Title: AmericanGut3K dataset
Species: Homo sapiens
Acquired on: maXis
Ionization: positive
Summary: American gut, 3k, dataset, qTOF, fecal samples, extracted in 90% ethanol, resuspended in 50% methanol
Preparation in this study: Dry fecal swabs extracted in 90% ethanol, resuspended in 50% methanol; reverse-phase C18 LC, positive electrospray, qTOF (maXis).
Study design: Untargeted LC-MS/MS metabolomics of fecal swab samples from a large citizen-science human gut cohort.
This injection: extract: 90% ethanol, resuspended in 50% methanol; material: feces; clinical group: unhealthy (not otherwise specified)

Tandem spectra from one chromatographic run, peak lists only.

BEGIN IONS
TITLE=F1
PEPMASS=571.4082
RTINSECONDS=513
76.074 6
81.030 30
101.093 14
115.110 80
116.114 6
117.090 38
123.005 6
159.133 6
173.151 100
174.150 14
175.128 7
185.131 31
214.153 41
231.193 22
232.197 6
233.174 24
243.173 16
249.203 8
272.198 9
289.233 14
291.239 5
330.252 6
371.241 10
429.285 7
445.313 9
487.313 6
568.419 5
569.435 5
END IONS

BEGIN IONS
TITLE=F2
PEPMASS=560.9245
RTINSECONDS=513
101.095 10
115.074 17
115.109 65
116.076 4
116.119 4
117.089 100
121.100 5
133.088 6
135.100 6
145.122 4
157.120 5
166.122 3
173.111 5
173.154 27
174.168 3
175.132 45
176.133 8
215.166 4
224.813 4
233.171 19
244.158 4
282.275 4
291.216 12
364.341 3
366.281 3
558.445 4
558.490 4
559.393 19
END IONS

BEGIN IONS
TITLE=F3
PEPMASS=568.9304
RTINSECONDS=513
81.030 48
87.043 12
101.097 9
115.077 8
115.110 70
117.088 41
123.113 8
157.121 9
173.123 7
173.152 100
174.136 11
174.158 14
175.131 20
185.132 12
214.153 15
231.197 24
233.173 28
243.189 10
272.198 7
272.710 7
282.277 11
289.232 17
309.239 8
310.313 10
311.320 8
347.272 8
463.358 8
465.962 8
END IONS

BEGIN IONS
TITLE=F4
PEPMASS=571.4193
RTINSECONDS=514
76.074 10
81.030 35
86.057 8
101.093 12
115.072 8
115.110 93
117.089 51
135.116 7
173.152 100
174.153 22
175.132 21
185.133 61
186.131 7
214.155 39
231.194 62
232.194 11
233.169 18
243.176 29
272.194 8
272.699 6
289.236 22
369.260 10
429.282 10
488.327 8
543.378 11
568.421 10
568.544 9
569.427 15
END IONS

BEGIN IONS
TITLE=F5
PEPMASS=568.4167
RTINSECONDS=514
81.030 35
101.097 11
115.109 100
117.089 37
133.103 10
157.118 12
172.108 9
173.152 80
174.157 11
175.130 17
185.135 15
214.152 56
233.169 18
243.175 12
269.714 15
270.722 9
282.280 18
283.276 9
289.241 11
291.223 11
347.278 13
387.273 11
405.324 12
430.279 15
487.326 10
544.396 10
565.554 10
568.422 17
END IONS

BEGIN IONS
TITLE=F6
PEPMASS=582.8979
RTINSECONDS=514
81.030 17
81.069 8
109.098 12
115.110 13
117.089 14
149.132 8
173.153 15
177.114 9
179.182 9
193.187 13
214.158 12
215.123 8
231.200 11
233.233 9
243.181 8
272.194 10
272.696 11
301.219 14
332.206 10
347.294 8
369.255 12
480.293 8
523.419 10
545.379 8
571.412 10
580.377 13
580.952 9
582.905 100
END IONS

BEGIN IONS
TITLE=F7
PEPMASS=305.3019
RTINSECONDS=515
80.048 15
81.058 8
95.083 6
147.195 5
262.835 6
303.339 6
305.302 100
END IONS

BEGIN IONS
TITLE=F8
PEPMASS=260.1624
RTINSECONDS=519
101.033 2
130.060 2
146.059 6
147.063 3
162.052 2
175.037 2
175.062 18
176.065 3
189.077 3
200.103 1
215.154 2
217.883 2
220.041 2
258.282 2
260.164 100
END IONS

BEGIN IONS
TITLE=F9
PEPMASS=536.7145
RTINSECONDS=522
81.028 9
87.043 10
89.057 13
101.099 8
102.125 8
108.083 9
117.090 33
118.089 16
142.025 8
149.131 11
175.126 14
186.123 9
202.139 8
234.180 8
244.162 8
270.289 10
281.298 24
282.279 100
283.279 17
299.298 16
327.205 9
349.275 9
350.269 13
372.091 14
405.319 10
413.938 8
480.428 12
534.519 8
END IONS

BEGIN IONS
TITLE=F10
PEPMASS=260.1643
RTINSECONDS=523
146.058 3
147.066 2
158.055 1
163.059 2
175.060 11
188.070 3
190.097 1
210.142 2
231.902 1
242.135 2
258.272 1
260.162 100
END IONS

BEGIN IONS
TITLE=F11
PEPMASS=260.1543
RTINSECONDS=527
146.054 6
174.054 8
174.140 9
175.027 11
175.061 100
176.070 7
189.074 6
190.080 10
258.281 8
END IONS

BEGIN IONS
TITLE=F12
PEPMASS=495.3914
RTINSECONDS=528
85.101 8
98.982 100
116.994 3
179.138 4
181.195 4
187.157 3
203.126 5
223.226 3
234.122 6
239.103 4
239.153 4
249.260 3
267.174 9
289.149 5
376.402 6
393.366 5
399.404 3
435.352 14
436.367 6
437.249 5
453.335 4
457.361 5
479.396 5
493.461 4
493.542 8
END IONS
